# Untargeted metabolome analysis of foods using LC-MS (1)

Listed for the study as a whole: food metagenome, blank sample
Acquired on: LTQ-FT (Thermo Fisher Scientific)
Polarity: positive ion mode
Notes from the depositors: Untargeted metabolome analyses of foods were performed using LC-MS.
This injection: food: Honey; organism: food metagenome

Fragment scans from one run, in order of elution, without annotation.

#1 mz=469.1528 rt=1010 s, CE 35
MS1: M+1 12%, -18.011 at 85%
288.8974: 52; 306.6970: 26; 307.3590: 26; 325.0607: 43; 329.8530: 15; 403.2477: 16; 415.3154: 13; 421.0985: 14; 451.1866: 100; 460.1460: 19

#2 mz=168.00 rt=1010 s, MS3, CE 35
97.9723: 4; 98.6219: 4; 109.9763: 100; 121.8662: 4; 124.0512: 3; 126.0392: 73; 127.0106: 14; 137.9538: 17; 140.0748: 5; 149.9136: 69

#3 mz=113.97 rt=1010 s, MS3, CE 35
95.8637: 100

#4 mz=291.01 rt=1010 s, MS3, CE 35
202.4354: 100

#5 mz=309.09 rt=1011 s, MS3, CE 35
119.8013: 36; 187.0195: 45; 215.0984: 60; 234.8129: 32; 237.9278: 36; 247.1591: 54; 254.9250: 79; 267.0425: 67; 281.1054: 100; 290.9352: 45

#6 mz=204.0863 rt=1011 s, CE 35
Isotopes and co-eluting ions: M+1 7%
95.9117: 16; 113.9843: 55; 125.9713: 28; 126.9710: 4; 137.9358: 25; 144.0419: 12; 149.9098: 8; 156.0014: 22; 167.9141: 100; 186.0000: 43

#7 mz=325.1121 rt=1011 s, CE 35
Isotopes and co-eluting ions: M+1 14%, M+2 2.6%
164.9655: 9; 255.0017: 7; 258.7297: 10; 261.0898: 13; 270.3015: 7; 273.1080: 24; 288.8289: 19; 290.2393: 24; 290.9946: 100; 309.1293: 43

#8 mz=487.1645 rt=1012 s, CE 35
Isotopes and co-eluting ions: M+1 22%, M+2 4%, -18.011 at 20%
288.8398: 17; 289.8439: 8; 317.2908: 8; 325.0195: 52; 325.9372: 100; 361.9518: 10; 406.2270: 12; 451.9820: 10; 461.2899: 12; 470.0022: 67

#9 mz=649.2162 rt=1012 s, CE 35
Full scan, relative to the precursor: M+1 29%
256.2462: 8; 270.7682: 13; 290.1340: 28; 324.8896: 71; 326.0969: 100; 602.0679: 24; 604.2036: 10; 632.5942: 35

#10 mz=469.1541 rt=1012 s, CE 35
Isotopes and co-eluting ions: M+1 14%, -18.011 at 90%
145.0376: 11; 252.9113: 9; 271.1097: 9; 289.0147: 28; 306.9225: 79; 325.0374: 100; 421.1450: 10; 433.2046: 20; 450.4544: 22; 451.1405: 59

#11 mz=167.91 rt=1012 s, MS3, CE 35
98.1351: 5; 107.9570: 3; 109.9399: 100; 121.9647: 14; 123.9865: 4; 125.9485: 54; 127.0385: 8; 137.9547: 25; 140.0969: 4; 149.9150: 45

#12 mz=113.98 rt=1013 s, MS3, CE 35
95.8592: 100

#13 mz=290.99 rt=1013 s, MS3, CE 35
218.8580: 35; 243.2487: 78; 245.3214: 17; 249.1864: 100; 252.8662: 67; 273.5575: 29

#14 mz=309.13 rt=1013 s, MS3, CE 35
183.0359: 43; 214.9001: 29; 218.8260: 57; 231.0437: 41; 254.9331: 26; 259.5312: 62; 266.9724: 29; 280.6977: 34; 281.3578: 48; 291.1493: 100

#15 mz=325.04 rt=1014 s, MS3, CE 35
162.8508: 100; 271.6115: 97; 289.1104: 96

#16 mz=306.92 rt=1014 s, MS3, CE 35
162.8291: 36; 261.3008: 50; 289.1649: 100

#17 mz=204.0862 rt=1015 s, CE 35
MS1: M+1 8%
95.9764: 13; 113.9947: 55; 125.9526: 25; 137.9597: 24; 143.9759: 10; 150.0604: 5; 156.0702: 21; 162.1791: 4; 167.8695: 100; 185.9905: 43

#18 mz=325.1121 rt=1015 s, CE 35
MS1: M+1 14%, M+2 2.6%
165.0030: 15; 254.8448: 11; 260.0444: 9; 260.8974: 14; 271.1276: 14; 273.0968: 22; 288.9086: 18; 290.2406: 18; 290.9266: 100; 309.1252: 44

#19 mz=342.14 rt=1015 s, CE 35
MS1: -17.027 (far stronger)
162.9649: 7; 180.0471: 2; 258.9565: 3; 270.9333: 12; 288.8379: 37; 306.9928: 7; 324.8957: 100

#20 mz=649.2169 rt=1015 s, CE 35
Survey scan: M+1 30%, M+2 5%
272.0460: 11; 290.2692: 35; 324.9083: 100; 325.9103: 72; 443.2719: 44; 486.8962: 12; 494.3610: 30; 559.0291: 17; 560.0588: 55; 571.2151: 46

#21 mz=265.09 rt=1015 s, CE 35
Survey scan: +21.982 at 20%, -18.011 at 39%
168.9534: 16; 198.9266: 8; 200.9498: 19; 218.9189: 32; 220.2743: 10; 228.9422: 8; 235.0458: 16; 237.0142: 26; 247.1072: 100; 256.0979: 14

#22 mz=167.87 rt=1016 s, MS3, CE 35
98.1045: 2; 108.0684: 3; 109.9608: 100; 122.0137: 8; 123.8547: 3; 125.9681: 64; 127.0503: 4; 137.8749: 10; 140.0650: 5; 149.9967: 32

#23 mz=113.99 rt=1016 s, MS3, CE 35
95.8815: 100

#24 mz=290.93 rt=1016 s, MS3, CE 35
187.2518: 24; 209.1414: 62; 211.0907: 79; 211.9206: 47; 245.2783: 29; 253.2192: 100; 254.9733: 74; 272.9883: 65

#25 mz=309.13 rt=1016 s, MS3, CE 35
99.0096: 15; 146.9600: 16; 215.1424: 49; 224.9852: 26; 249.2231: 15; 267.3239: 63; 273.1835: 79; 281.2890: 63; 290.8382: 100; 291.4648: 69

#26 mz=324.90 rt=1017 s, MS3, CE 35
144.9873: 12; 218.0542: 15; 235.3862: 12; 252.7440: 20; 258.9828: 16; 270.6403: 18; 271.3577: 16; 288.5381: 100; 289.2119: 44; 296.4260: 15

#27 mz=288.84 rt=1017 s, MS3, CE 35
109.0748: 31; 242.5366: 100; 270.0385: 50

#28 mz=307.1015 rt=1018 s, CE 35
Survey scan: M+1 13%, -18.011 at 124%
144.9571: 13; 162.8977: 14; 198.9800: 8; 229.1311: 12; 240.9709: 9; 242.9691: 10; 253.1346: 9; 260.9854: 18; 271.0858: 46; 288.9503: 100

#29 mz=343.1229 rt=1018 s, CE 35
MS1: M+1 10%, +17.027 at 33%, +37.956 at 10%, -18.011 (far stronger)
198.9485: 15; 216.9413: 7; 229.0013: 7; 258.9778: 20; 271.0748: 25; 289.0786: 44; 290.0255: 10; 306.9286: 29; 324.9599: 100; 325.9634: 47

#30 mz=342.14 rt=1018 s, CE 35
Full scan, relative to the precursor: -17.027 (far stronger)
144.9514: 2; 162.9359: 7; 180.1235: 2; 253.0274: 5; 258.7621: 7; 270.9783: 5; 288.8009: 47; 307.0991: 7; 325.0034: 100

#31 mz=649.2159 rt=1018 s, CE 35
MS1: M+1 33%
288.8055: 22; 306.7415: 72; 324.8148: 89; 326.1295: 100; 487.3915: 42; 488.0904: 25

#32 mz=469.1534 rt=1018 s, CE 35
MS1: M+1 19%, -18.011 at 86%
144.9987: 11; 271.1609: 12; 289.1219: 14; 306.9564: 42; 325.0107: 55; 378.9273: 25; 402.9580: 8; 415.1588: 16; 432.8909: 21; 451.1139: 100

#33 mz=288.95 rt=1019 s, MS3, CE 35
126.8710: 35; 129.0587: 13; 144.8474: 22; 174.9304: 19; 203.0180: 17; 229.1731: 19; 241.1159: 13; 253.1686: 34; 261.1039: 24; 271.0820: 100

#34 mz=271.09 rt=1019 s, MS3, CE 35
127.0500: 26; 144.9205: 35; 151.0990: 25; 153.0990: 20; 165.2108: 33; 167.0593: 25; 211.0909: 22; 224.8975: 24; 243.0172: 42; 253.0581: 100

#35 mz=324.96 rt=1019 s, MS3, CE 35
185.2507: 57; 199.0440: 95; 217.2061: 52; 243.0648: 49; 263.0300: 58; 265.0272: 52; 283.1481: 94; 294.7703: 100; 297.1965: 90; 307.2444: 71

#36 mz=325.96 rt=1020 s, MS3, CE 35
145.7326: 21; 217.9890: 17; 224.1570: 27; 253.8918: 27; 259.9445: 14; 272.2804: 11; 289.8641: 100; 290.4925: 31

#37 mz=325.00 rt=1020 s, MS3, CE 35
144.8027: 12; 163.1783: 14; 192.2267: 84; 207.2983: 37; 223.1032: 21; 288.8882: 100

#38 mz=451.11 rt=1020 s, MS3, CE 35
219.0598: 78; 229.1747: 24; 233.0265: 36; 271.1665: 64; 355.0722: 32; 370.1727: 100; 373.1507: 52; 397.0188: 20; 421.1072: 30; 433.6368: 89

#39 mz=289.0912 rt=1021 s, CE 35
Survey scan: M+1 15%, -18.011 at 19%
126.9748: 44; 144.9868: 11; 162.9901: 9; 210.9536: 9; 222.9620: 12; 240.8618: 7; 242.9642: 10; 253.1013: 49; 261.1141: 9; 271.0683: 100

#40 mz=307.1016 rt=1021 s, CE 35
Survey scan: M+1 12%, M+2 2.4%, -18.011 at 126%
126.9943: 6; 145.0028: 18; 162.9915: 8; 229.0872: 14; 240.9697: 7; 253.0221: 7; 260.9546: 7; 271.1412: 40; 278.9049: 11; 289.0206: 100

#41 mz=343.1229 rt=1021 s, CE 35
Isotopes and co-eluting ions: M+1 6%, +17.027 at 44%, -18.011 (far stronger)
198.8455: 12; 216.9606: 10; 252.9878: 9; 259.0920: 14; 270.9432: 26; 288.9597: 50; 289.9655: 19; 307.1378: 23; 325.1137: 100; 326.0496: 43

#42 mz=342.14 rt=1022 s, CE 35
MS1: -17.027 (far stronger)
126.9979: 2; 179.9555: 4; 253.1698: 3; 258.8323: 14; 271.1293: 9; 288.1864: 10; 288.9135: 45; 307.0912: 5; 324.3430: 21; 324.9744: 100

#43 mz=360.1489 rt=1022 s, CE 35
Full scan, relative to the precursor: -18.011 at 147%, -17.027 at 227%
144.9201: 2; 180.0293: 4; 198.0878: 3; 258.7602: 2; 289.0887: 5; 306.8446: 2; 324.8557: 100; 332.3167: 4; 342.1636: 21; 342.9581: 4

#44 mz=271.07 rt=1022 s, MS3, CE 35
68.5621: 13; 126.9376: 20; 136.9503: 27; 180.7945: 31; 189.1105: 39; 223.1344: 19; 229.1267: 29; 235.2371: 62; 243.1003: 39; 253.1567: 100

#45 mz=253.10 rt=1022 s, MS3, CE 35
100.4463: 22; 126.9851: 59; 130.9791: 42; 177.0763: 28; 181.1672: 49; 192.8639: 76; 207.1096: 58; 222.8562: 93; 225.1315: 62; 235.1437: 100

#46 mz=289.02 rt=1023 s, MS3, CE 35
117.0341: 25; 127.0332: 25; 172.9815: 16; 211.0575: 12; 229.1888: 34; 234.8328: 12; 243.2220: 27; 253.0351: 56; 261.1360: 26; 271.0991: 100

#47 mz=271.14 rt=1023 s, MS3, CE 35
126.9865: 82; 142.9377: 21; 175.0854: 28; 181.1169: 44; 189.0334: 49; 193.1754: 36; 235.0334: 28; 241.0430: 23; 243.1562: 48; 253.0695: 100

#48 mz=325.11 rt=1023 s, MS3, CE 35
247.2982: 16; 252.8745: 33; 271.3978: 15; 288.9753: 26; 295.3479: 100

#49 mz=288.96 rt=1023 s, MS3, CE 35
118.9299: 11; 127.0850: 12; 163.0956: 17; 211.1324: 41; 224.8758: 20; 229.2729: 21; 235.1693: 40; 253.1224: 71; 261.2267: 20; 271.1636: 100

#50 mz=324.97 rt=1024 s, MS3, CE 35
94.8226: 8; 162.9808: 42; 250.5127: 24; 258.8046: 18; 288.8111: 100

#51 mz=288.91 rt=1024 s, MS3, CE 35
122.9433: 83; 270.7773: 100

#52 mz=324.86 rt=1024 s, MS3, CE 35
127.1322: 12; 144.8930: 35; 162.9534: 77; 196.0175: 19; 215.9393: 11; 247.1113: 12; 259.0098: 50; 271.3176: 22; 288.8433: 100; 306.3207: 12

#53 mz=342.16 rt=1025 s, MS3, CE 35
107.8385: 30; 127.0681: 34; 145.0765: 22; 268.3376: 21; 270.9685: 48; 288.8732: 100; 306.0673: 43; 321.0009: 28; 324.4177: 88; 325.2264: 71

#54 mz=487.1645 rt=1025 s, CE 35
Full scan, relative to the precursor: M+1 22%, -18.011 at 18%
222.9265: 3; 270.9812: 3; 288.9778: 24; 306.9416: 7; 324.9331: 100; 325.7203: 2; 451.1491: 6; 468.4547: 3; 469.2011: 8

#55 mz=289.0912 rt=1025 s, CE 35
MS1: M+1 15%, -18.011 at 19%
127.0192: 31; 145.0059: 14; 162.9734: 7; 199.1098: 7; 211.0950: 14; 235.0999: 8; 241.0053: 11; 243.0972: 13; 253.1083: 31; 271.1022: 100

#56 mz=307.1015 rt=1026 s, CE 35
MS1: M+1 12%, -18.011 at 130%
144.9869: 19; 162.9018: 10; 198.9680: 9; 229.1441: 9; 241.0230: 13; 243.0872: 8; 253.1090: 9; 261.0877: 15; 270.9577: 43; 288.9646: 100

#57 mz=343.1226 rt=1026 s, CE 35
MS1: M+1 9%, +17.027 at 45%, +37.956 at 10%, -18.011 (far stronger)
217.0495: 14; 253.0055: 17; 259.0451: 28; 271.0560: 33; 283.1008: 10; 288.9670: 45; 289.8488: 14; 307.0349: 46; 325.0750: 100; 325.9328: 41

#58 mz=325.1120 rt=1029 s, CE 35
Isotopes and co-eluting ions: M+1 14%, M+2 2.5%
127.0187: 3; 144.8746: 7; 162.8450: 14; 216.9109: 3; 252.9597: 8; 258.9471: 14; 270.9762: 27; 288.2814: 15; 288.9056: 100; 307.0256: 14

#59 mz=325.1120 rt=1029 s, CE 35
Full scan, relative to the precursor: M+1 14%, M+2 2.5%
144.8400: 5; 162.8824: 7; 163.9405: 7; 254.0527: 8; 259.1817: 10; 260.0299: 10; 272.0582: 26; 289.2914: 22; 289.8971: 100; 308.1041: 15

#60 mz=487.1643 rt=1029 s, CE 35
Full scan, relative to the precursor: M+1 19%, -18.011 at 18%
162.8533: 3; 258.2510: 4; 259.1779: 4; 271.1161: 4; 288.2718: 5; 288.9785: 18; 307.1526: 3; 325.0038: 100; 451.0580: 8; 468.9711: 9

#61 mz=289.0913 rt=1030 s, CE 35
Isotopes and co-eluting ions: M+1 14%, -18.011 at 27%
126.9373: 42; 144.8300: 13; 211.0518: 9; 222.9471: 11; 225.0458: 8; 241.0230: 8; 243.0953: 10; 252.9796: 49; 261.1609: 6; 271.0906: 100

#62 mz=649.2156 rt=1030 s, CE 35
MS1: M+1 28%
253.2074: 5; 258.7869: 5; 270.1178: 5; 289.1194: 5; 306.2407: 4; 325.0161: 100; 456.5598: 3; 469.0526: 5; 529.2468: 6; 618.5355: 7

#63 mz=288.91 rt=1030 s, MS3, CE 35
110.8387: 9; 126.9018: 33; 129.1049: 12; 168.9384: 13; 211.0027: 59; 229.1700: 8; 252.9630: 99; 258.9048: 8; 261.1317: 17; 271.0673: 100

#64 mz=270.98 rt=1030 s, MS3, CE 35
97.0613: 11; 126.8822: 45; 140.9901: 11; 145.0003: 10; 180.8998: 17; 192.9998: 25; 207.1354: 12; 235.1785: 26; 241.1464: 63; 253.0708: 100

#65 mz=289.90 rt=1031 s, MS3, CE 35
99.0717: 19; 126.8943: 36; 127.8873: 29; 146.2293: 20; 179.9887: 20; 188.2046: 33; 229.2507: 39; 244.2287: 29; 254.1739: 100; 272.1095: 53

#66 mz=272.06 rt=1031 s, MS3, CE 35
109.9383: 10; 123.1225: 10; 127.0691: 12; 198.0556: 11; 206.2717: 18; 211.6624: 16; 236.1407: 23; 242.1105: 50; 244.0255: 14; 254.0574: 100

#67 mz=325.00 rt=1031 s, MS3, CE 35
100.1837: 15; 144.8542: 7; 162.9847: 27; 253.1717: 6; 270.6198: 29; 288.7990: 100; 307.2113: 18

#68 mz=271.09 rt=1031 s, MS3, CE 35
127.0816: 19; 162.9587: 19; 165.1087: 25; 179.2144: 29; 211.1024: 45; 225.0505: 40; 234.9869: 43; 241.2540: 15; 243.1957: 15; 253.0634: 100

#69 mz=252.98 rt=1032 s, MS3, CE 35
98.7753: 21; 126.9649: 52; 160.9394: 25; 175.2481: 15; 191.2762: 12; 192.9980: 38; 207.0861: 47; 223.1246: 100; 224.8006: 24; 235.0972: 48

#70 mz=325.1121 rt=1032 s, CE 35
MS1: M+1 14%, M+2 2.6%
126.9774: 4; 144.8513: 8; 162.9766: 12; 216.8999: 3; 247.0801: 3; 253.0089: 8; 271.1246: 24; 288.2637: 18; 288.9935: 100; 306.9687: 14

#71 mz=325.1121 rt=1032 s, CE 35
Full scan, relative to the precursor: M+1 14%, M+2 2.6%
145.8992: 6; 162.8116: 7; 163.8802: 6; 217.9355: 4; 254.1386: 7; 259.7931: 19; 269.1971: 6; 272.0429: 24; 290.0307: 100; 308.1067: 21

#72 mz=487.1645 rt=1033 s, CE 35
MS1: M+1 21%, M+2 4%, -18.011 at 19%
162.9482: 4; 270.9924: 7; 287.9189: 3; 288.9874: 22; 306.9948: 3; 324.9124: 100; 432.7118: 3; 451.1865: 3; 468.7018: 4; 469.3916: 3

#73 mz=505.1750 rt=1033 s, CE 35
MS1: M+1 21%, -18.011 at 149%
250.0422: 9; 289.0460: 17; 325.0753: 82; 326.1615: 8; 342.7184: 7; 407.2514: 5; 413.4696: 10; 451.5385: 6; 464.1028: 8; 486.9230: 100

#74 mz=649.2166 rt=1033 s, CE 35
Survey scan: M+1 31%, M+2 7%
271.0213: 16; 288.9926: 12; 306.1708: 3; 324.9259: 100; 368.0151: 4; 486.7703: 15; 559.2234: 3; 568.1038: 3; 630.4829: 5; 631.4346: 8

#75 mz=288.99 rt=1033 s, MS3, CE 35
144.9107: 22; 162.9200: 15; 211.1716: 13; 224.9879: 16; 229.1273: 16; 240.9205: 16; 242.9374: 32; 253.1080: 100; 259.0977: 11; 271.0369: 79

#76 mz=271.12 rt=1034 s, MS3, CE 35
96.8742: 17; 98.8237: 12; 126.9320: 19; 181.0289: 24; 192.9040: 17; 207.0860: 13; 211.1595: 14; 235.1461: 30; 241.1118: 72; 253.0567: 100

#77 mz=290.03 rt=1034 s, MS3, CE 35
129.0553: 18; 145.1841: 25; 189.7301: 24; 198.0434: 21; 211.0643: 44; 212.0087: 16; 244.1649: 22; 253.4717: 20; 254.1679: 100; 272.1395: 86

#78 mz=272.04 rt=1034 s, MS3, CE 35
100.0700: 21; 109.0397: 13; 160.1810: 8; 193.8282: 13; 236.0825: 63; 242.0558: 52; 254.0459: 100

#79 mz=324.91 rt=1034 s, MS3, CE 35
144.7732: 6; 194.6820: 10; 223.2030: 16; 252.9648: 12; 258.3832: 41; 271.1453: 13; 276.3066: 5; 288.8580: 100; 307.0887: 23

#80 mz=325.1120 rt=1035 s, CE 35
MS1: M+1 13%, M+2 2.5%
126.8936: 4; 144.8430: 8; 162.9127: 14; 216.8871: 3; 253.1538: 6; 258.9396: 15; 271.0543: 26; 288.1749: 12; 288.9040: 100; 307.0392: 15

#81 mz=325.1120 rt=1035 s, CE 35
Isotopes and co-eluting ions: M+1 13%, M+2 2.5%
145.0068: 3; 162.9449: 4; 163.9954: 6; 248.1480: 2; 254.0842: 5; 260.0453: 5; 269.2327: 12; 272.0389: 16; 289.7743: 100; 307.9738: 16

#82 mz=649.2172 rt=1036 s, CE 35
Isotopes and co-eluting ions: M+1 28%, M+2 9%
217.0711: 7; 253.1992: 5; 271.0331: 4; 288.9107: 11; 324.9029: 100; 367.6652: 8; 420.1223: 7; 469.5514: 9; 556.0922: 5

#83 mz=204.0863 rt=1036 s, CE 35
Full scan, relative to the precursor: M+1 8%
95.9646: 14; 113.9627: 51; 125.9536: 29; 137.9052: 26; 143.9331: 10; 144.9816: 6; 149.9457: 9; 156.0185: 24; 167.9305: 100; 186.0219: 45

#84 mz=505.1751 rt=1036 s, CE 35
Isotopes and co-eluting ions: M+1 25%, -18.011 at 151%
289.1036: 7; 324.9742: 100; 361.0999: 4; 397.1304: 4; 414.9673: 20; 468.3999: 22; 480.0860: 10; 486.7205: 29; 487.3245: 16

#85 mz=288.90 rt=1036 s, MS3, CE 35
109.0716: 8; 144.8811: 33; 163.0980: 15; 172.7999: 7; 203.1822: 12; 210.9912: 15; 225.1623: 11; 252.4575: 7; 253.1155: 27; 271.0877: 100

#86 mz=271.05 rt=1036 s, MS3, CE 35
145.0043: 27; 181.0331: 32; 188.9906: 15; 193.0987: 15; 199.1226: 12; 207.1096: 24; 223.0565: 17; 235.1951: 53; 241.1009: 86; 253.0675: 100

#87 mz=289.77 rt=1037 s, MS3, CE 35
99.0471: 10; 146.1099: 12; 166.2222: 17; 214.0570: 26; 225.1571: 27; 230.1723: 15; 236.4622: 17; 244.3098: 21; 254.0281: 55; 272.1461: 100

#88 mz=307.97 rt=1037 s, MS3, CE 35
163.3951: 34; 194.2055: 37; 196.3696: 29; 219.3988: 58; 220.0846: 67; 225.9364: 58; 254.1842: 68; 279.9394: 44; 289.5549: 100; 290.2535: 57

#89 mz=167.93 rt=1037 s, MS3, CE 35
98.0467: 5; 109.9853: 100; 121.9977: 7; 123.9441: 3; 125.9497: 43; 126.9299: 9; 138.0162: 11; 139.9920: 2; 149.9520: 49

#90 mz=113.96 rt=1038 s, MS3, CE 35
71.9036: 2; 95.9134: 100

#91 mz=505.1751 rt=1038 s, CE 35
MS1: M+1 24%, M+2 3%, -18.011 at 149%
325.1450: 22; 326.0992: 15; 408.1030: 9; 420.7002: 10; 426.9760: 9; 451.2571: 26; 459.4693: 14; 477.7752: 19; 486.2561: 40; 487.2366: 100

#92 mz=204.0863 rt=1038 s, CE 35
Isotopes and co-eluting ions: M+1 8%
95.9771: 12; 113.8975: 51; 125.9408: 28; 137.9729: 23; 143.9907: 11; 145.0001: 5; 150.0572: 7; 156.0218: 23; 167.9893: 100; 185.9892: 43

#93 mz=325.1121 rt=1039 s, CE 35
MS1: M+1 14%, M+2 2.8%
127.0148: 4; 164.9812: 5; 250.8987: 6; 254.9482: 6; 270.9392: 5; 273.0845: 27; 288.8699: 15; 290.8409: 100; 299.2289: 6; 309.0873: 36

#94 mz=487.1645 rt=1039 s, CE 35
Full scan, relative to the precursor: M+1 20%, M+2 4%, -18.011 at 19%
182.0514: 11; 248.0439: 8; 272.1037: 11; 289.9790: 21; 307.8434: 9; 315.9933: 20; 324.7553: 35; 326.0441: 100; 416.7583: 7; 470.2208: 11

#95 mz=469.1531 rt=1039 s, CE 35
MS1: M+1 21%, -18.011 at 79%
176.8817: 19; 288.7672: 50; 306.3305: 12; 307.0363: 53; 325.0976: 33; 378.9468: 23; 403.1213: 18; 415.1717: 11; 433.0597: 37; 451.2957: 100

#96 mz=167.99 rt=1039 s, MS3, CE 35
93.9575: 3; 95.9167: 3; 97.8622: 4; 108.0764: 8; 109.9252: 100; 121.9148: 3; 125.9652: 73; 127.0886: 16; 137.9648: 17; 149.9085: 72

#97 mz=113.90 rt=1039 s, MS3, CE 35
95.9125: 100

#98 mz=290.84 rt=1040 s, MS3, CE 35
137.0943: 24; 235.0777: 100; 253.2718: 25

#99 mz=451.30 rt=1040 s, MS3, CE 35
212.9150: 21; 244.0110: 22; 291.3005: 23; 342.9525: 22; 379.2488: 55; 385.4060: 17; 409.3440: 29; 415.1587: 20; 418.3126: 100; 442.3189: 28

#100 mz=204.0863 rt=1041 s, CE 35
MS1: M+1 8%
83.8846: 3; 113.9151: 55; 125.9515: 29; 137.9873: 24; 143.9044: 13; 144.9995: 5; 150.0145: 6; 155.9162: 19; 168.0211: 100; 185.9965: 44

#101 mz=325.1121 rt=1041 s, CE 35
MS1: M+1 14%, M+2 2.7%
162.8396: 8; 164.9315: 10; 255.0480: 10; 261.0593: 18; 271.1179: 8; 273.0253: 22; 281.0732: 8; 288.9026: 24; 291.0402: 100; 309.1728: 52

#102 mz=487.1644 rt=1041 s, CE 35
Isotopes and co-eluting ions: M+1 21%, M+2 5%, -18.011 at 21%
182.0025: 13; 271.1560: 31; 289.2558: 18; 307.8265: 15; 325.2631: 100; 325.9733: 88; 397.8963: 40; 447.0776: 8; 452.3401: 15; 469.7509: 30

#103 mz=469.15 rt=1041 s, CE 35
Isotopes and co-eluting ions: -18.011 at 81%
271.0518: 19; 289.1413: 70; 307.0116: 72; 325.0442: 81; 367.0410: 14; 403.0762: 26; 433.1250: 52; 450.7181: 33; 451.3615: 52; 460.2075: 100

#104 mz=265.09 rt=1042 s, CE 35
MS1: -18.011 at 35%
106.9823: 15; 176.8019: 23; 187.0594: 8; 190.1767: 19; 205.1034: 9; 208.8965: 13; 213.0212: 13; 235.0112: 12; 237.1125: 14; 247.0468: 100

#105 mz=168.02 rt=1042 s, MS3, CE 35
107.9325: 2; 109.9843: 100; 121.9743: 4; 123.9608: 4; 125.9383: 48; 126.9931: 7; 137.9915: 16; 139.9763: 7; 150.0377: 53

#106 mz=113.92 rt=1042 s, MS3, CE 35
95.9345: 100

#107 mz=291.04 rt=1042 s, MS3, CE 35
181.0437: 38; 183.0363: 19; 189.0315: 12; 211.0759: 19; 213.0413: 24; 243.1600: 54; 244.1697: 14; 245.3858: 15; 272.4558: 29; 273.1036: 100

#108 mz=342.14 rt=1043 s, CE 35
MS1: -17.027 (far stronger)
126.9366: 3; 144.9769: 3; 179.8762: 3; 252.8951: 2; 258.8444: 11; 271.0815: 10; 287.9995: 2; 288.9240: 59; 307.1309: 5; 325.0844: 100

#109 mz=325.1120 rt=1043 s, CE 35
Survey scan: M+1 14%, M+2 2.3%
126.8668: 5; 144.8690: 7; 162.7983: 8; 229.0283: 4; 255.0522: 9; 270.2512: 4; 273.0607: 28; 288.8751: 13; 290.9194: 100; 308.9687: 38

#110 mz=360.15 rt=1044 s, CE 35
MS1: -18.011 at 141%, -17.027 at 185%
162.8597: 4; 179.8660: 5; 197.9659: 3; 288.9629: 8; 324.8925: 100; 332.2307: 4; 342.0088: 24; 342.9370: 4

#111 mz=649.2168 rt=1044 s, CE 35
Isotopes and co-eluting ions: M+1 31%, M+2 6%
289.9225: 22; 325.0620: 100; 326.1295: 78; 343.2487: 22; 405.9479: 19; 469.3315: 30; 545.4504: 29; 596.3981: 20; 631.4551: 39; 632.4191: 28

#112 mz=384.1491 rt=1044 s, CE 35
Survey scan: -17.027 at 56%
204.8270: 40; 288.7928: 23; 322.1781: 8; 324.2307: 16; 325.0302: 100; 329.8208: 8; 348.3416: 22; 356.3841: 20; 365.1077: 9; 366.1145: 41

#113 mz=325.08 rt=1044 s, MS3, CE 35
144.9741: 27; 163.0955: 23; 206.1107: 20; 231.0160: 49; 247.2354: 19; 270.8777: 33; 286.8060: 14; 288.9042: 100

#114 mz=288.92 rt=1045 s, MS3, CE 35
270.9241: 100

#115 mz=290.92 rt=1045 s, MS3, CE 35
254.9335: 100; 261.2901: 79; 263.3417: 30; 272.9309: 45

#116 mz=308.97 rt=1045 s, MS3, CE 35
187.2102: 28; 244.9425: 30; 249.2070: 18; 261.3056: 11; 265.3171: 6; 267.5012: 12; 271.2156: 5; 273.2055: 9; 281.3282: 21; 291.0976: 100

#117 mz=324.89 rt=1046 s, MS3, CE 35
126.8785: 12; 145.0293: 18; 162.3909: 30; 163.0020: 64; 242.0767: 7; 253.0164: 10; 271.1274: 38; 275.9829: 7; 288.8782: 100; 306.7632: 34

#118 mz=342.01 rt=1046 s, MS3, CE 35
127.0466: 54; 162.8292: 44; 179.7698: 39; 252.4028: 26; 268.0822: 22; 288.8522: 42; 294.1533: 21; 298.2189: 35; 324.2181: 100; 324.8834: 63
